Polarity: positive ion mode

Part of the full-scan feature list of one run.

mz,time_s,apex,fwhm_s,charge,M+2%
583.610,946,3.8e1,4,-,-
532.483,946,1.2e2,24,-,-
535.496,946,1.1e2,20,-,-
620.610,946,1.1e2,8,-,-
475.393,946,8.7e1,20,-,-
447.358,946,6.9e1,5,-,-
489.420,946,6.7e1,5,-,-
569.456,946,6.0e1,4,-,-
678.677,946,5.5e1,4,-,-
703.535,946,5.1e1,6,-,-
498.497,947,9.8e1,13,-,-
521.484,947,8.8e1,10,-,-
561.509,947,8.7e1,9,-,-
490.425,947,7.7e1,11,-,-
751.527,947,5.2e1,8,-,-
353.288,947,4.3e1,8,-,-
412.377,947,3.4e1,5,-,-
420.340,947,3.2e1,2,-,-
101.009,947,3.1e1,7,-,-
658.520,947,1.2e2,20,-,-
454.375,947,1.1e2,5,-,-
582.586,947,8.5e1,14,-,-
595.583,947,8.2e1,6,-,-
575.415,947,6.2e1,4,-,-
555.568,947,5.1e1,17,-,-
712.639,947,4.9e1,4,-,-
142.991,947,4.3e1,23,-,-
669.596,947,4.0e1,4,-,-
666.699,947,3.6e1,5,-,-
423.347,948,9.8e1,3,-,-
182.966,948,8.7e1,13,-,-
511.501,948,7.8e1,3,-,-
473.367,948,7.8e1,11,-,-
559.501,948,7.3e1,10,-,-
596.515,948,5.2e1,5,-,-
527.539,948,5.0e1,14,-,-
645.504,948,3.2e1,3,-,-
653.683,948,3.1e1,5,-,-
604.573,948,1.2e2,10,-,-
519.460,948,1.0e2,22,-,-
584.500,948,1.0e2,17,-,-
141.983,948,9.2e1,9,-,-
366.315,948,8.8e1,3,-,-
504.440,948,8.7e1,7,-,-
527.431,948,8.0e1,24,-,-
543.444,948,7.8e1,4,-,-
437.379,948,7.0e1,11,-,-
433.348,948,6.8e1,39,-,-
633.603,948,5.7e1,8,-,-
273.169,948,5.6e1,17,-,-
617.475,948,5.2e1,8,-,-
652.665,948,4.8e1,4,-,-
500.513,948,4.5e1,10,-,-
678.258,948,4.3e1,10,-,-
512.514,949,1.0e2,5,-,-
577.546,949,9.8e1,21,-,-
610.615,949,9.6e1,3,-,-
571.478,949,9.5e1,24,-,-
656.570,949,8.8e1,4,-,-
589.539,949,8.8e1,14,-,-
490.432,949,8.7e1,6,-,-
624.628,949,8.5e1,7,-,-
530.461,949,7.9e1,5,-,-
391.289,949,7.5e1,12,-,-
581.568,949,7.2e1,6,-,-
790.601,949,5.7e1,8,-,-
460.374,949,4.4e1,6,-,-
675.671,949,3.4e1,5,-,-
591.552,949,1.1e2,7,-,-
692.622,949,9.0e1,8,-,-
616.584,949,8.1e1,6,-,-
659.520,949,7.2e1,4,-,-
499.395,949,6.3e1,9,-,-
554.452,949,6.2e1,8,-,-
397.332,949,6.1e1,5,-,-
408.361,949,5.8e1,11,-,-
658.632,949,5.6e1,6,-,-
686.200,949,4.4e1,7,-,-
282.280,949,3.4e1,12,-,-
927.246,949,3.3e1,8,-,-
512.414,950,1.2e2,7,-,-
702.543,950,1.1e2,34,-,-
509.480,950,1.0e2,17,-,-
636.634,950,9.9e1,7,-,-
467.424,950,7.5e1,5,-,-
605.575,950,7.4e1,5,-,-
638.658,950,5.9e1,6,-,-
682.615,950,5.7e1,5,-,-
619.451,950,4.6e1,4,-,-
409.931,950,4.0e1,8,-,-
505.450,950,8.9e1,29,-,-
481.441,950,7.7e1,5,-,-
435.367,950,7.5e1,4,-,-
450.393,950,7.4e1,8,-,-
616.472,950,7.3e1,6,-,-
607.596,950,7.3e1,15,-,-
456.449,950,4.6e1,7,-,-
341.277,950,3.8e1,12,-,-
486.504,950,3.4e1,5,-,-
406.930,951,1.2e2,8,1,-
498.399,951,1.1e2,16,-,-
634.620,951,1.1e2,16,-,-
630.587,951,9.5e1,5,-,-
531.453,951,9.3e1,6,-,-
544.484,951,9.3e1,30,-,-
579.565,951,9.3e1,14,-,-
543.450,951,7.8e1,6,-,-
613.528,951,7.5e1,9,-,-
409.355,951,6.8e1,28,-,-
291.252,951,6.2e1,11,-,-
664.659,951,6.2e1,5,-,-
668.616,951,5.3e1,4,-,-
336.298,951,4.3e1,5,-,-
355.295,951,3.7e1,3,-,-
664.469,951,3.3e1,6,-,-
480.448,951,1.1e2,27,-,-
615.506,951,1.1e2,6,-,-
608.608,951,1.1e2,4,-,-
485.383,951,1.0e2,32,1,94
410.928,951,9.2e1,7,-,-
513.421,951,9.0e1,11,-,-
497.476,951,7.5e1,5,-,-
568.468,951,6.5e1,5,-,-
625.633,951,4.4e1,4,-,-
791.606,951,4.0e1,3,-,-
195.123,951,3.1e1,6,-,-
554.563,952,1.2e2,19,-,-
441.362,952,1.0e2,5,-,-
632.601,952,9.9e1,5,-,-
460.384,952,5.6e1,5,-,-
471.356,952,4.8e1,5,-,-
788.615,952,3.5e1,4,-,-
529.428,952,1.2e2,5,-,-
563.536,952,9.7e1,6,-,-
426.392,952,4.8e1,3,-,-
513.516,952,3.8e1,3,-,-
702.536,953,9.0e1,4,-,-
437.371,953,8.4e1,6,-,-
559.487,953,8.3e1,6,-,-
473.372,953,7.7e1,6,-,-
746.565,953,7.0e1,35,1,-
533.359,953,4.4e1,5,-,-
591.561,953,1.1e2,9,-,-
396.336,953,1.1e2,27,-,-
424.370,953,1.1e2,15,-,-
141.985,953,8.3e1,12,-,-
605.565,953,8.1e1,5,-,-
464.417,953,7.4e1,5,-,-
660.496,953,4.7e1,4,-,-
482.398,954,1.1e2,5,-,-
512.517,954,1.1e2,23,-,-
628.535,954,1.0e2,4,-,-
648.629,954,8.6e1,3,-,-
558.505,954,8.4e1,3,-,-
525.518,954,8.3e1,6,-,-
503.426,954,7.9e1,6,-,-
391.294,954,6.7e1,7,-,-
450.399,954,6.6e1,10,-,-
462.399,954,6.3e1,14,-,-
671.574,954,5.2e1,6,-,-
368.312,954,4.7e1,10,-,-
630.478,954,4.5e1,3,-,-
528.557,954,4.3e1,3,-,-
678.261,954,4.3e1,15,-,-
387.270,954,3.4e1,4,-,-
491.429,954,9.3e1,29,-,-
443.336,954,8.7e1,20,-,-
575.528,954,8.2e1,10,-,-
415.304,954,6.6e1,7,-,-
664.677,954,6.2e1,4,-,-
336.298,954,5.1e1,11,-,-
619.441,954,5.0e1,5,-,-
705.524,954,4.7e1,3,-,-
367.313,954,4.5e1,7,-,-
636.638,955,1.1e2,6,-,-
571.469,955,1.0e2,14,-,-
577.541,955,1.0e2,7,-,-
589.540,955,9.6e1,5,-,-
533.478,955,9.6e1,21,-,-
603.555,955,9.3e1,4,-,-
511.498,955,8.5e1,16,-,-
408.362,955,6.9e1,3,-,-
540.445,955,6.7e1,5,-,-
658.630,955,5.5e1,10,-,-
744.571,955,5.1e1,5,1,-
574.411,955,5.0e1,3,-,-
444.344,955,4.4e1,5,-,-
526.532,955,1.2e2,22,-,-
529.420,955,1.2e2,7,-,-
549.508,955,1.1e2,5,-,-
452.403,955,1.1e2,16,-,-
544.475,955,8.8e1,9,-,-
530.454,955,8.2e1,7,-,-
422.367,955,7.4e1,13,-,-
284.914,955,6.1e1,3,-,-
354.291,955,5.7e1,13,-,-
467.354,955,4.2e1,5,-,-
708.510,955,3.3e1,5,-,-
492.444,956,1.1e2,20,-,-
512.415,956,1.1e2,5,-,-
581.588,956,7.6e1,5,-,-
609.604,956,7.1e1,6,-,-
611.503,956,5.3e1,4,-,-
716.566,956,5.0e1,5,-,-
539.426,956,3.9e1,5,-,-
458.365,956,3.8e1,9,-,-
384.345,956,3.6e1,6,-,-
674.479,956,3.3e1,3,-,-
572.441,956,1.2e2,8,-,-
509.473,956,1.2e2,3,-,-
423.355,956,1.1e2,15,-,-
357.264,956,1.0e2,17,-,-
504.447,956,9.4e1,28,-,-
587.527,956,7.9e1,6,-,-
425.367,956,7.4e1,11,-,-
243.887,956,7.2e1,21,-,-
541.548,956,5.6e1,9,-,-
704.691,956,5.1e1,7,-,-
660.505,956,5.0e1,4,-,-
663.469,956,4.6e1,3,-,-
583.606,956,4.4e1,7,-,-
393.315,956,4.1e1,7,-,-
457.341,956,4.0e1,4,-,-
629.580,956,3.6e1,4,-,-
579.555,957,9.8e1,7,-,-
584.492,957,9.5e1,4,-,-
642.551,957,9.1e1,6,-,-
610.613,957,9.0e1,5,-,-
527.438,957,8.5e1,4,-,-
617.569,957,7.8e1,6,-,-
503.432,957,7.3e1,6,-,-
657.580,957,6.9e1,4,-,-
555.460,957,6.7e1,4,-,-
433.355,957,6.6e1,6,-,-
397.341,957,5.7e1,14,-,-
569.470,957,5.1e1,2,-,-
217.106,957,5.1e1,17,-,-
663.652,957,5.0e1,5,-,-
795.541,957,4.2e1,6,-,-
1118.404,957,4.2e1,3,-,-
528.547,957,4.0e1,3,-,-
678.251,957,3.9e1,4,-,-
112.089,957,3.2e1,8,-,-
215.130,957,3.0e1,6,-,-
644.607,957,8.1e1,28,-,-
273.171,957,6.3e1,3,-,-
699.582,957,5.5e1,9,-,-
513.515,957,4.0e1,3,-,-
602.562,958,1.2e2,31,-,-
561.516,958,9.3e1,14,-,-
459.348,958,8.8e1,4,-,-
500.407,958,5.9e1,13,-,-
627.534,958,5.6e1,5,-,-
377.310,958,5.5e1,3,-,-
486.389,958,4.6e1,3,-,-
582.481,958,4.4e1,6,-,-
406.340,958,4.2e1,7,-,-
398.366,958,3.8e1,5,-,-
706.699,958,3.8e1,4,-,-
636.628,958,1.0e2,3,-,-
451.391,958,9.5e1,29,-,-
391.290,958,8.3e1,3,-,-
572.516,958,8.1e1,4,-,-
450.391,958,7.3e1,5,-,-
631.588,958,5.5e1,11,-,-
641.551,958,5.5e1,3,-,-
686.536,958,4.7e1,6,-,-
760.571,958,4.0e1,5,-,-
403.298,958,3.4e1,6,-,-
568.577,959,1.2e2,36,-,-
521.477,959,1.1e2,18,-,-
515.420,959,8.7e1,4,-,-
660.642,959,6.8e1,7,1,-
541.442,959,6.5e1,9,-,-
365.285,959,6.4e1,14,-,-
408.358,959,5.9e1,6,-,-
429.327,959,5.3e1,7,-,-
537.507,959,1.2e2,15,-,-
616.573,959,1.1e2,11,-,-
632.608,959,1.1e2,12,-,-
533.474,959,9.5e1,5,-,-
603.545,959,8.9e1,4,-,-
481.441,959,8.8e1,17,-,-
499.407,959,8.1e1,3,-,-
585.489,959,8.1e1,7,-,-
461.378,959,7.7e1,12,-,-
626.557,959,7.5e1,9,-,-
540.438,959,7.1e1,11,-,-
674.652,959,6.4e1,15,-,-
514.435,959,5.9e1,9,-,-
688.662,959,5.7e1,5,-,-
484.490,959,5.6e1,4,-,-
353.289,959,4.8e1,15,-,-
672.645,959,4.6e1,3,-,-
686.644,959,4.5e1,3,-,-
472.367,959,3.6e1,4,-,-
772.623,959,3.2e1,7,-,-
424.367,960,1.2e2,5,-,-
559.479,960,9.1e1,7,-,-
599.514,960,8.5e1,10,-,-
380.329,960,8.4e1,4,-,-
435.362,960,7.6e1,7,-,-
651.655,960,5.2e1,6,-,-
674.509,960,4.4e1,4,-,-
684.201,960,3.2e1,4,-,-
512.411,960,1.0e2,3,-,-
648.631,960,9.9e1,3,-,-
525.516,960,9.4e1,5,-,-
490.421,960,7.6e1,4,-,-
554.441,960,7.5e1,19,-,-
703.550,960,6.0e1,19,-,-
630.482,960,4.8e1,6,-,-
610.630,961,8.1e1,7,-,-
476.414,961,6.7e1,22,-,-
661.494,961,4.1e1,5,-,-
195.126,961,3.6e1,5,-,-
689.531,961,3.1e1,6,-,-
563.522,961,1.2e2,19,-,-
509.470,961,1.0e2,4,-,-
553.549,961,9.4e1,22,-,-
678.683,961,6.6e1,7,-,-
363.278,961,6.3e1,4,-,-
223.992,961,4.9e1,5,-,-
589.538,962,9.3e1,5,-,-
597.497,962,7.0e1,6,-,-
497.482,962,7.0e1,7,-,-
481.448,962,6.4e1,4,-,-
399.300,962,5.4e1,4,-,-
511.385,962,4.8e1,5,-,-
742.610,962,4.2e1,5,-,-
676.675,962,6.7e1,9,-,-
659.512,962,6.4e1,8,-,-
631.490,962,6.1e1,10,-,-
217.104,962,5.2e1,3,-,-
112.090,962,3.3e1,8,-,-
525.505,963,1.0e2,6,-,-
491.426,963,9.5e1,17,-,-
646.630,963,8.7e1,6,-,-
619.455,963,7.0e1,6,-,-
488.406,963,6.3e1,5,-,-
638.657,963,5.5e1,6,-,-
419.331,963,4.7e1,5,-,-
424.371,963,1.1e2,3,-,-
582.589,963,9.9e1,13,-,-
539.526,963,9.5e1,13,-,-
630.584,963,8.7e1,6,-,-
490.429,963,7.5e1,5,-,-
660.631,963,7.0e1,10,-,-
644.609,963,6.0e1,5,-,-
102.084,963,5.5e1,10,-,-
371.270,963,5.0e1,5,-,-
402.296,963,4.9e1,4,-,-
312.321,963,4.7e1,6,-,-
717.562,963,4.2e1,11,-,-
610.182,963,4.1e1,3,-,-
145.958,963,3.1e1,10,-,-
523.493,964,1.1e2,10,-,-
459.353,964,1.1e2,32,-,-
465.407,964,9.8e1,46,-,-
379.305,964,9.5e1,37,-,-
479.426,964,9.5e1,11,-,-
507.464,964,9.3e1,12,-,-
492.452,964,8.6e1,8,-,-
284.912,964,5.3e1,17,-,-
149.024,964,5.2e1,29,-,-
664.466,964,3.9e1,7,-,-
573.473,964,1.1e2,5,-,-
618.587,964,1.1e2,7,-,-
518.459,964,1.1e2,9,-,-
565.552,964,1.0e2,7,-,-
463.396,964,9.5e1,32,-,-
443.339,964,8.2e1,10,-,-
470.471,964,6.9e1,6,-,-
434.364,964,5.4e1,4,-,-
567.462,964,4.8e1,4,-,-
293.287,964,4.5e1,3,-,-
412.389,964,4.5e1,5,-,-
514.530,964,4.3e1,15,-,-
751.525,964,4.3e1,10,-,-
541.558,964,4.2e1,5,-,-
528.556,964,4.0e1,8,-,-
679.591,964,3.0e1,3,-,-
591.557,965,1.2e2,2,-,-
681.447,965,8.9e1,6,-,-
513.412,965,8.7e1,5,-,-
411.355,965,8.0e1,26,-,-
541.435,965,7.4e1,11,-,-
363.283,965,5.8e1,4,-,-
790.590,965,5.2e1,21,-,-
466.423,965,1.1e2,6,-,-
512.408,965,1.1e2,4,-,-
632.597,965,1.0e2,6,-,-
507.458,965,9.0e1,3,-,-
530.448,965,8.4e1,4,-,-
617.572,965,8.1e1,5,-,-
553.399,965,8.0e1,6,-,-
613.529,965,7.1e1,9,-,-
663.642,965,5.7e1,8,-,-
663.460,965,4.6e1,5,-,-
149.026,965,4.3e1,10,-,-
